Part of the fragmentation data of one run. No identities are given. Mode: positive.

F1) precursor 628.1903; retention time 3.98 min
207.0340 (0.08); 223.0618 (0.30); 267.0019 (0.18); 281.0515 (0.25); 341.0188 (0.31); 355.0703 (1.00);
371.1033 (0.99); 413.2660 (0.14); 429.0881 (0.12); 429.1024 (0.08); 445.1096 (0.12); 445.1296 (0.26);
517.2597 (0.08); 583.4047 (0.07); 611.2783 (0.11); 611.2989 (0.30); 611.4229 (0.18); 628.1855 (0.64)

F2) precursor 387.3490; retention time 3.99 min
59.0637 (0.04); 85.0669 (0.38); 88.1135 (0.05); 95.0891 (0.05); 163.1462 (0.04); 173.1206 (0.04);
173.1334 (0.12); 215.1416 (0.04); 267.2624 (0.05); 285.2866 (0.04); 286.1772 (0.04); 300.1897 (0.04);
327.0727 (0.17); 327.0857 (0.12); 339.3324 (0.13); 369.3360 (1.00); 370.3365 (0.08); 370.3721 (0.04)

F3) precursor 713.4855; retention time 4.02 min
163.1107 (0.09); 219.1727 (0.22); 369.1725 (0.02); 413.2660 (0.11); 416.1224 (0.02); 416.1544 (0.07);
472.2039 (0.23); 528.2648 (0.39); 653.1517 (0.05); 653.3583 (0.04); 653.3898 (0.04); 653.4331 (0.04);
654.4566 (0.08); 677.3685 (0.04); 678.4651 (0.04); 695.4356 (0.10); 696.4942 (0.02); 713.4913 (1.00)

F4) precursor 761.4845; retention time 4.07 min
179.1072 (0.04); 219.1747 (0.84); 688.3960 (0.04); 744.4549 (0.11); 761.4835 (1.00)

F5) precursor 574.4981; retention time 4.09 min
195.1775 (0.03); 199.1694 (0.03); 269.2528 (0.02); 297.2821 (0.04); 311.2939 (0.03); 339.3283 (0.03);
353.3385 (0.03); 363.3665 (0.02); 401.4155 (0.07); 419.4236 (0.34); 437.4334 (0.67); 465.4281 (0.27);
521.4373 (0.05); 521.4558 (0.05); 533.3467 (0.04); 539.4464 (0.14); 539.4698 (0.12); 557.4688 (1.00)

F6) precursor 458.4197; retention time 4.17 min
88.0802 (0.03); 88.1130 (1.00); 285.1577 (0.04); 286.1792 (0.02); 398.2984 (0.31); 441.3212 (0.02);
458.4200 (0.81)

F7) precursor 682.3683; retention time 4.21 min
88.1128 (0.08); 119.0850 (0.11); 133.0650 (0.10); 235.1497 (0.05); 237.1639 (0.14); 279.1226 (0.06);
307.1159 (0.08); 411.1786 (0.09); 413.2021 (0.02); 429.1921 (0.03); 441.1869 (0.12); 531.2632 (0.08);
545.2557 (0.11); 619.3987 (0.05); 622.2833 (0.04); 641.2756 (1.00); 665.3484 (0.68); 665.4617 (0.07)

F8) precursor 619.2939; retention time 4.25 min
117.0108 (0.02); 361.1572 (0.01); 417.2216 (0.01); 451.1101 (0.01); 507.1833 (0.01); 533.2266 (0.01);
563.2288 (0.03); 589.2829 (0.11); 619.2912 (1.00)

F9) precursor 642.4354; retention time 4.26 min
119.0859 (0.21); 135.0806 (0.04); 211.2049 (0.14); 250.1659 (0.02); 252.0760 (0.03); 339.2503 (0.02);
357.2647 (0.47); 473.3314 (0.34); 491.3396 (0.73); 582.4423 (0.04); 606.4491 (0.03); 625.4152 (1.00);
625.5054 (0.03); 642.4382 (0.88)

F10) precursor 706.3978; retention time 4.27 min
88.1139 (0.20); 102.1332 (0.01); 184.0734 (0.01); 316.1852 (0.01); 413.2665 (0.06); 544.3819 (0.01);
602.1235 (0.01); 621.4138 (0.05); 643.4379 (0.02); 689.4663 (0.01); 689.4775 (0.01); 689.5691 (0.01);
706.4008 (1.00)

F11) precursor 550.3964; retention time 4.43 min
88.1150 (0.09); 149.0947 (0.02); 159.1085 (0.04); 165.0891 (0.73); 205.1237 (0.02); 227.1962 (0.03);
317.1062 (0.07); 318.1099 (0.04); 429.3708 (0.29); 489.2586 (0.02); 490.2418 (0.15); 490.2633 (0.14);
497.4297 (0.07); 515.4268 (0.06); 532.4638 (0.02); 533.4587 (0.19); 533.4937 (0.04); 550.3978 (1.00)

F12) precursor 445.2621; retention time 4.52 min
143.1074 (0.05); 164.9836 (0.10); 174.1402 (0.02); 175.1568 (0.11); 178.9991 (0.20); 203.1082 (0.03);
247.0615 (0.06); 261.0880 (0.03); 268.2732 (0.05); 311.2967 (0.05); 329.1411 (0.08); 341.0089 (0.03);
425.9100 (0.06); 427.2505 (1.00); 427.3589 (0.06); 427.3705 (0.07); 428.3598 (0.05); 428.3825 (0.10)

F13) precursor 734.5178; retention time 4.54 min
261.2206 (0.04); 263.2346 (0.02); 279.2330 (0.05); 327.0804 (0.04); 357.2433 (0.03); 383.2179 (0.02);
385.2410 (0.02); 391.2828 (0.02); 401.2283 (0.05); 403.2464 (0.04); 419.2410 (0.05); 421.2646 (0.03);
437.2496 (0.03); 541.4568 (0.02); 681.4724 (0.04); 699.4785 (0.13); 717.4946 (0.59); 734.5184 (1.00)

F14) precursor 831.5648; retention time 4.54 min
184.0724 (0.14); 219.1729 (0.08); 231.1744 (0.11); 413.2657 (0.25); 441.2940 (0.25); 460.1358 (0.02);
516.1980 (0.02); 702.3735 (0.06); 758.4478 (0.02); 771.4366 (0.03); 795.5880 (0.05); 796.5441 (0.02);
813.5530 (0.02); 813.5873 (0.06); 814.4910 (0.03); 814.5159 (0.03); 814.6145 (0.04); 831.5596 (1.00)

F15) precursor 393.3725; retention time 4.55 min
57.0730 (0.03); 71.0890 (0.03); 72.0918 (0.03); 109.1023 (0.11); 113.1348 (0.04); 114.1366 (0.04);
121.0272 (0.04); 149.0231 (0.99); 150.0271 (1.00); 151.0283 (0.57); 167.0354 (0.14); 168.0378 (0.11);
169.0385 (0.10); 262.1536 (0.03); 263.1550 (0.03); 280.1612 (0.08); 281.1638 (0.08); 393.3729 (0.19)

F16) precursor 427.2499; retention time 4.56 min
88.1126 (0.06); 102.1289 (0.01); 164.9864 (0.10); 178.9995 (0.17); 180.9841 (0.02); 180.9947 (0.01);
194.9946 (0.03); 247.0646 (0.11); 261.0827 (0.02); 277.0811 (0.02); 329.1432 (0.03); 410.3351 (0.01);
410.3680 (0.01); 410.4092 (0.06); 427.2518 (1.00)

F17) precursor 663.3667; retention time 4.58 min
59.0627 (0.02); 59.0687 (0.01); 184.0753 (0.09); 185.0823 (0.01); 186.0875 (0.01); 273.1610 (0.01);
413.2507 (0.02); 551.3280 (0.03); 576.4417 (0.01); 603.1466 (0.01); 603.1726 (0.01); 603.2263 (0.02);
605.3129 (0.05); 605.3392 (0.02); 646.4659 (0.03); 663.3677 (1.00)

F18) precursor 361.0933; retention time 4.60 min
91.0549 (0.06); 117.0086 (0.06); 141.0728 (0.04); 159.0172 (0.04); 163.0729 (0.16); 164.0768 (0.04);
205.0402 (0.06); 215.1414 (0.04); 223.0522 (0.23); 229.0052 (0.05); 238.8531 (0.04); 240.9834 (0.05);
241.0613 (0.04); 249.0592 (0.07); 279.1167 (0.16); 297.1271 (0.05); 305.0354 (0.17); 361.0939 (1.00)

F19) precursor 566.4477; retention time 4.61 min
104.1084 (0.04); 184.0744 (0.03); 223.0536 (0.08); 224.0566 (0.03); 272.2060 (0.02); 279.1158 (0.03);
280.1171 (0.03); 335.1803 (0.03); 399.2969 (0.03); 414.3253 (0.04); 431.3503 (0.02); 432.3397 (0.04);
453.1237 (0.04); 454.1254 (0.07); 509.1877 (0.07); 510.1892 (0.32); 548.4034 (0.02); 566.4557 (1.00)

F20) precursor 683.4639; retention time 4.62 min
336.1817 (0.02); 454.1261 (0.03); 455.1265 (0.03); 509.1841 (0.03); 510.1877 (0.11); 511.1919 (0.14);
566.2510 (0.06); 567.2539 (0.14); 621.3091 (0.04); 622.3135 (0.16); 623.3170 (1.00)

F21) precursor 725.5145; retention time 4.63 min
102.1283 (0.08); 103.1326 (0.03); 622.3123 (0.04); 623.3179 (0.03); 624.3224 (0.10); 643.2930 (1.00);
683.2259 (0.03); 684.2331 (0.25)

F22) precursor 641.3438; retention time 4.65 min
455.1276 (0.03); 456.1306 (0.03); 510.1875 (0.03); 511.1907 (0.11); 512.1939 (0.16); 567.2520 (0.06);
568.2568 (0.16); 623.3154 (0.05); 624.3184 (1.00); 641.3459 (0.20)

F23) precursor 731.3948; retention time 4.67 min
111.0583 (0.04); 111.0922 (0.44); 184.0733 (0.08); 339.2727 (0.01); 414.3017 (0.07); 463.3306 (0.04);
590.4499 (0.01); 590.4833 (0.02); 621.3115 (0.10); 641.2779 (0.02); 643.2897 (0.58); 646.3146 (0.04);
671.2851 (0.02); 696.5270 (0.02); 696.5572 (0.04); 713.4854 (0.25); 714.5681 (0.03); 731.3900 (1.00)

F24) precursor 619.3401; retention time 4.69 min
509.1777 (1.00)

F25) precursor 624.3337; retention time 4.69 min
223.0505 (0.10); 224.0554 (0.11); 272.2108 (0.08); 273.2135 (0.06); 280.1180 (0.11); 281.1197 (0.09);
336.1823 (0.11); 337.1817 (0.09); 338.1840 (0.07); 399.0664 (0.06); 454.1251 (0.08); 455.1272 (0.22);
456.1308 (0.19); 510.1872 (0.13); 511.1892 (0.53); 512.1924 (1.00); 567.2548 (0.29); 568.2554 (0.94)

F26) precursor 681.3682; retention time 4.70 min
215.1433 (0.03); 223.0517 (0.05); 271.2054 (0.07); 279.1141 (0.08); 335.1771 (0.13); 397.0599 (0.02);
453.1215 (0.12); 509.1835 (0.38); 565.2460 (0.43); 621.3074 (1.00); 622.3173 (0.04); 681.3738 (0.11)

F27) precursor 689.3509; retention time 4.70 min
69.0462 (0.10); 133.0888 (0.01); 184.0752 (0.03); 509.1667 (0.02); 509.2127 (0.01); 621.3023 (0.02);
621.3186 (0.02); 627.3173 (0.02); 627.3348 (0.01); 628.3110 (0.02); 628.3391 (0.01); 629.2770 (0.01);
629.3254 (0.18); 647.3266 (0.01); 647.3510 (0.01); 689.3419 (1.00)

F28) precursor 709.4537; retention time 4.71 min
88.1133 (1.00); 89.1166 (0.27); 621.3063 (0.04); 707.1478 (0.06)

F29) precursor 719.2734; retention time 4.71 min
99.0925 (0.02); 184.0731 (0.44); 367.1001 (0.01); 463.3322 (0.01); 465.3408 (0.01); 659.2517 (0.03);
701.5555 (0.06); 719.2741 (1.00)

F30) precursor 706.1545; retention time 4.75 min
86.0971 (0.22); 88.1142 (0.14); 355.0716 (0.13); 357.0689 (0.23); 358.0730 (0.11); 359.0687 (0.14);
371.0964 (0.12); 373.1014 (0.20); 375.0965 (0.16); 431.0731 (0.17); 433.0840 (0.11); 449.1177 (0.17);
621.3145 (0.21); 645.2877 (0.18); 646.2968 (1.00); 655.1556 (0.12); 671.4619 (0.15); 675.8989 (0.12)

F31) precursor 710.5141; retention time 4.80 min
88.1135 (1.00); 89.1169 (0.27); 263.2388 (0.05); 281.2480 (0.06); 395.2420 (0.05); 439.2711 (0.04);
517.4618 (0.08); 651.4536 (0.05); 675.4842 (0.20); 693.4940 (0.75); 710.5173 (0.92)

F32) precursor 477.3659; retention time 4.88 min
59.0632 (1.00); 215.1467 (0.14); 250.1833 (0.11); 271.2024 (0.18); 279.1161 (0.14); 305.0351 (0.09);
311.1496 (0.07); 335.1780 (0.42); 361.0970 (0.28); 390.2308 (0.06); 394.1936 (0.05); 417.1572 (0.93);
445.3617 (0.31); 459.3878 (0.08); 459.4452 (0.15); 460.2609 (0.23); 460.2947 (0.12); 460.3816 (0.10)

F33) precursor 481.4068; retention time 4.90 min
88.1126 (0.26); 89.1180 (0.12); 90.1189 (0.09); 97.1052 (0.09); 178.0869 (0.07); 290.2924 (0.07);
330.2789 (0.07); 338.3457 (0.09); 386.3443 (0.15); 404.3613 (0.12); 413.2547 (0.12); 418.3778 (0.22);
428.3614 (0.24); 440.3524 (0.08); 446.3675 (1.00); 446.3900 (0.23); 464.3758 (0.94); 464.4067 (0.16)

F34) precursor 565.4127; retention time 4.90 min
117.0077 (0.09); 129.0603 (0.07); 223.0547 (0.12); 267.2667 (0.07); 271.2039 (0.11); 279.1189 (0.12);
335.1703 (0.19); 363.1787 (0.10); 395.2994 (0.18); 413.3239 (0.51); 413.3489 (0.09); 431.3401 (0.30);
431.3610 (0.06); 453.1150 (0.17); 479.1745 (0.22); 509.1826 (1.00); 563.7083 (0.07); 565.4142 (0.88)

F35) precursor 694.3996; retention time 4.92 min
74.0978 (0.08); 407.2471 (0.02); 509.1812 (0.01); 579.5337 (0.53); 621.3103 (0.04); 634.1858 (0.01);
677.3730 (0.02); 694.3953 (1.00)

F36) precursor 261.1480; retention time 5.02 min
88.1117 (0.03); 98.9743 (1.00); 99.9763 (0.28); 139.0057 (0.08); 140.0068 (0.62); 141.0069 (0.16);
141.0406 (0.24); 158.9952 (0.59); 159.0301 (0.30); 159.9964 (0.08); 160.0357 (0.59); 162.0893 (0.04);
177.0686 (0.13); 200.0254 (0.14); 201.0228 (0.05); 201.0611 (0.21); 201.1098 (0.19); 219.1287 (0.30)

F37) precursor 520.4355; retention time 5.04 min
88.1134 (0.66); 102.1267 (0.03); 129.0571 (0.02); 133.0892 (0.01); 177.1113 (0.01); 363.2086 (0.02);
386.2976 (0.05); 391.2021 (0.02); 414.2555 (0.03); 414.2785 (0.03); 460.3917 (0.02); 503.2843 (0.03);
503.3079 (0.03); 503.3356 (0.02); 503.3989 (0.02); 520.4369 (1.00)

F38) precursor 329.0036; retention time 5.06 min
80.9739 (0.02); 88.1065 (0.03); 88.1184 (0.03); 98.9833 (1.00); 102.1312 (0.02); 141.0316 (0.07);
174.9922 (0.54); 176.9907 (0.29); 250.9976 (0.22); 252.9860 (0.21); 253.0008 (0.37); 268.2647 (0.07);
312.2950 (0.02); 329.0077 (0.97)

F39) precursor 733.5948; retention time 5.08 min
184.0734 (0.38); 282.2771 (0.11); 547.3154 (0.04); 675.5366 (1.00); 715.5691 (0.05); 716.5137 (0.06);
716.5430 (0.04)

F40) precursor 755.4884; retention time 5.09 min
102.1289 (0.03); 184.0731 (0.03); 365.1372 (0.08); 365.2693 (0.02); 514.4471 (0.06); 514.4772 (0.02);
572.4919 (0.06); 614.4942 (0.03); 638.4446 (0.30); 695.3713 (0.03); 696.4827 (0.04); 696.5162 (0.02);
697.5261 (0.73); 755.4822 (1.00)

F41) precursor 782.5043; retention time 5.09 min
184.0724 (0.03); 514.4598 (0.06); 617.4100 (0.02); 638.4503 (0.16); 697.5176 (0.62); 764.5142 (0.02);
764.5501 (0.03); 782.5012 (1.00)

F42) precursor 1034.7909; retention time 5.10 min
413.2730 (0.77); 414.2737 (0.84); 638.4525 (0.10); 638.4647 (0.04); 643.2917 (1.00); 644.2774 (0.51);
644.2997 (0.81); 644.3245 (0.23); 644.3583 (0.02); 697.5201 (0.69); 856.5916 (0.08); 857.5917 (0.07);
1003.4420 (0.10); 1003.9205 (0.10); 1004.0077 (0.08); 1034.7987 (0.35)

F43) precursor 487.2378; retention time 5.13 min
88.1112 (0.04); 97.0750 (0.04); 117.0126 (0.03); 147.0188 (0.12); 147.1159 (0.03); 165.0296 (0.04);
210.9881 (0.05); 229.0022 (0.04); 305.0276 (0.04); 361.0969 (0.09); 417.1599 (1.00); 487.2396 (0.49)

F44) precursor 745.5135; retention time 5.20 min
642.4247 (0.10); 713.4845 (1.00); 745.5170 (0.39)

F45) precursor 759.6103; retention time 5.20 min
184.0731 (0.23); 701.5576 (1.00); 759.6102 (0.20)

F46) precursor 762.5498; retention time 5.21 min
184.0719 (0.07); 219.1730 (0.07); 220.1776 (0.03); 305.2461 (0.03); 423.2752 (0.03); 445.2578 (0.03);
689.3934 (0.04); 701.9908 (0.04); 703.5681 (0.07); 704.5678 (0.37); 723.5412 (0.06); 724.5452 (0.07);
727.5106 (0.08); 731.5264 (0.16); 732.0169 (0.02); 732.5242 (0.04); 745.5236 (0.32); 762.5480 (1.00)

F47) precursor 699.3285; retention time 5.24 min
146.9804 (0.03); 184.0754 (0.07); 516.4537 (0.30); 516.4769 (0.36); 522.1479 (0.18); 579.5282 (0.06);
601.5069 (0.13); 639.1226 (0.34); 639.1595 (1.00); 639.2011 (0.13); 639.4794 (0.27); 640.4578 (0.51);
640.4899 (0.13); 657.1420 (0.27); 657.1637 (0.10); 682.3796 (0.58); 682.4042 (0.76)

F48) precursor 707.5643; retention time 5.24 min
184.0728 (0.01); 494.4945 (0.01); 500.4808 (0.01); 500.5011 (0.01); 518.4825 (0.01); 524.5023 (0.12);
648.4915 (0.22); 705.3378 (0.01); 707.5661 (1.00)

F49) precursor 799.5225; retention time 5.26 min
149.0235 (0.04); 150.0271 (0.01); 167.0315 (0.01); 184.0717 (0.02); 217.1588 (0.02); 219.1744 (0.03);
279.1594 (0.01); 391.2831 (0.13); 392.2881 (0.13); 444.2177 (0.02); 503.2877 (0.01); 650.4317 (0.01);
680.4318 (0.02); 723.5419 (0.01); 740.4514 (0.02); 782.4928 (0.01); 782.5259 (0.01); 799.5255 (1.00)

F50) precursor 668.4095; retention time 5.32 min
159.0791 (0.11); 215.1417 (0.06); 231.0752 (0.07); 251.1116 (0.04); 253.1253 (0.08); 309.1884 (0.03);
539.2672 (0.15); 595.3186 (0.48); 623.3496 (0.03); 651.3782 (1.00); 651.4608 (0.03); 668.4058 (0.28)

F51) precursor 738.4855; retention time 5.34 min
88.1133 (0.13); 159.0273 (0.05); 245.2271 (0.04); 263.2352 (0.07); 265.2530 (0.07); 281.2482 (0.07);
283.2656 (0.04); 385.2379 (0.02); 403.2518 (0.05); 421.2607 (0.08); 423.2751 (0.06); 439.2665 (0.06);
527.4929 (0.03); 545.4918 (0.12); 685.5103 (0.04); 703.5118 (0.30); 721.5225 (1.00)

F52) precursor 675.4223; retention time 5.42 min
184.0731 (0.10); 615.1862 (0.08); 616.1888 (0.01); 617.1756 (0.05); 617.2021 (0.02); 657.5397 (0.01);
675.4158 (1.00)

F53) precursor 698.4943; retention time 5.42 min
119.0883 (0.31); 129.0532 (0.03); 135.0829 (0.06); 250.1736 (0.02); 638.1561 (0.58); 638.1805 (0.17);
653.4022 (0.04); 653.4453 (1.00)

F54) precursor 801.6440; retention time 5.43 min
125.0026 (0.01); 184.0726 (0.19); 186.0750 (0.01); 392.2857 (0.01); 711.5331 (0.01); 742.4623 (0.01);
743.5493 (0.02); 765.4806 (0.01); 776.5081 (0.01); 783.6288 (0.01); 783.6611 (0.01); 784.5288 (0.01);
801.6432 (1.00)

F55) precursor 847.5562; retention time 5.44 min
184.0812 (0.04); 219.1732 (0.07); 394.1974 (0.06); 552.3499 (0.13); 574.2429 (0.06); 630.3065 (0.06);
664.4967 (0.04); 664.5668 (0.05); 718.4188 (0.03); 749.5364 (0.04); 770.5127 (0.21); 774.4412 (0.04);
775.5590 (0.05); 787.4510 (0.03); 787.5200 (0.12); 788.5447 (0.04); 830.5273 (0.26); 847.5572 (1.00)

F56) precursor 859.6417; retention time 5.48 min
413.2659 (1.00); 469.3471 (0.30); 777.5019 (0.03); 801.6463 (0.02)

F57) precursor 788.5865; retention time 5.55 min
184.0723 (0.25); 398.3012 (0.02); 599.5024 (0.05); 603.5338 (0.02); 730.5348 (1.00); 735.5914 (0.04);
753.5258 (0.06); 753.5677 (0.03); 771.5162 (0.02); 771.5474 (0.05)

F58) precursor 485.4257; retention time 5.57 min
59.0635 (1.00); 88.1129 (0.10); 102.1295 (0.03); 271.2779 (0.13); 272.2935 (0.09); 337.3455 (0.19);
467.2938 (0.11)

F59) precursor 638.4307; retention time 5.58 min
88.1138 (0.32); 223.0521 (0.01); 271.2057 (0.01); 279.1125 (0.01); 335.1767 (0.01); 453.1207 (0.02);
509.1825 (0.07); 565.2452 (0.05); 621.3090 (0.33); 636.4023 (0.01); 638.4312 (1.00)

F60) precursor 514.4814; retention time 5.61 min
88.1138 (1.00); 149.0186 (0.06); 413.2649 (0.02); 415.2097 (0.05); 479.4249 (0.06); 497.3701 (0.04);
514.4844 (0.92)

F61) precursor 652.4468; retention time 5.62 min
60.0847 (0.01); 88.1165 (0.01); 101.1116 (0.01); 102.1280 (0.29); 261.1155 (0.02); 262.1223 (0.01);
429.1874 (0.02); 635.3609 (0.15); 635.3948 (0.03); 652.4459 (1.00)

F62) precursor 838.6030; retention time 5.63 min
184.0732 (0.11); 778.5215 (0.04); 780.5504 (1.00); 838.5953 (0.34)

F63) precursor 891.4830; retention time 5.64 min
184.0732 (0.02); 327.2899 (0.03); 328.2931 (0.03); 610.3191 (0.02); 611.3215 (0.04); 613.5181 (0.17);
614.5216 (1.00); 804.5513 (0.28); 806.5045 (0.36); 829.4857 (0.04); 874.5482 (0.21); 891.4885 (0.45)

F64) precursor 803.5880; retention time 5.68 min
184.0736 (0.05); 219.1749 (1.00); 220.1782 (0.82); 221.1809 (0.23); 413.2652 (0.06); 620.4723 (0.11);
730.4689 (0.05); 744.4649 (0.11); 786.5297 (0.37)

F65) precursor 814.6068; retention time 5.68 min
184.0736 (0.11); 631.4684 (0.09); 755.4609 (0.11); 756.5515 (1.00)

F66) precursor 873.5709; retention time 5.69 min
88.0744 (0.03); 88.1137 (0.12); 89.1155 (0.05); 184.0734 (0.05); 219.1760 (0.02); 327.2891 (0.12);
613.5209 (1.00); 627.2689 (0.02); 786.5893 (0.03); 813.5100 (0.04); 815.4488 (0.06); 842.5140 (0.02)

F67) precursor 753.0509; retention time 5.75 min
184.0732 (0.43); 524.3116 (0.03); 542.4922 (0.12); 619.4719 (0.16); 666.4833 (0.23); 703.5746 (0.71);
704.5825 (0.03); 723.0498 (0.02); 725.5534 (1.00); 726.5640 (0.05); 743.4569 (0.15); 753.0528 (0.24)

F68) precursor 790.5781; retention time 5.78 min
184.0737 (0.28); 607.4680 (0.04); 703.5726 (1.00); 731.4586 (0.05)

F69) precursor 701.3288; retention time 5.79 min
184.0737 (1.00); 414.3320 (0.02); 415.3313 (0.04); 415.3438 (0.07); 416.3325 (0.32); 550.3929 (0.05);
550.4326 (0.05); 683.5549 (0.09); 684.4819 (0.36)

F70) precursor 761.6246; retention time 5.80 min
184.0737 (0.23); 703.5732 (1.00); 761.6241 (0.19)

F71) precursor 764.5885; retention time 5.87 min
184.0742 (0.36); 623.5008 (0.07); 705.4752 (0.04); 706.5380 (1.00); 756.5572 (0.04)

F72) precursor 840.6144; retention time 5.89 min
184.0735 (0.47); 657.4837 (0.03); 781.4769 (0.03); 782.5662 (1.00)

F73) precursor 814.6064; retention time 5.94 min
184.0732 (0.72); 627.5336 (0.10); 628.5381 (0.03); 629.5448 (0.05); 631.5135 (0.04); 673.5176 (0.33);
729.4788 (0.06); 754.5404 (0.06); 755.4746 (0.07); 756.5520 (1.00)

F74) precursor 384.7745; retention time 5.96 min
83.0846 (0.02); 86.0987 (0.05); 162.9462 (0.24); 163.9495 (0.01); 163.9603 (0.01); 222.0178 (0.04);
234.1279 (0.03); 240.0312 (0.07); 262.2495 (0.11); 263.2550 (0.08); 264.2639 (0.04); 323.2495 (0.01);
375.7693 (0.10); 384.7726 (1.00)

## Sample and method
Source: Homo sapiens
Clinical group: scleroderma, low risk of PAH
Method: reversed-phase LC-MS, positive mode, QTOF
Material: plasma
Treatment: rest
Dataset: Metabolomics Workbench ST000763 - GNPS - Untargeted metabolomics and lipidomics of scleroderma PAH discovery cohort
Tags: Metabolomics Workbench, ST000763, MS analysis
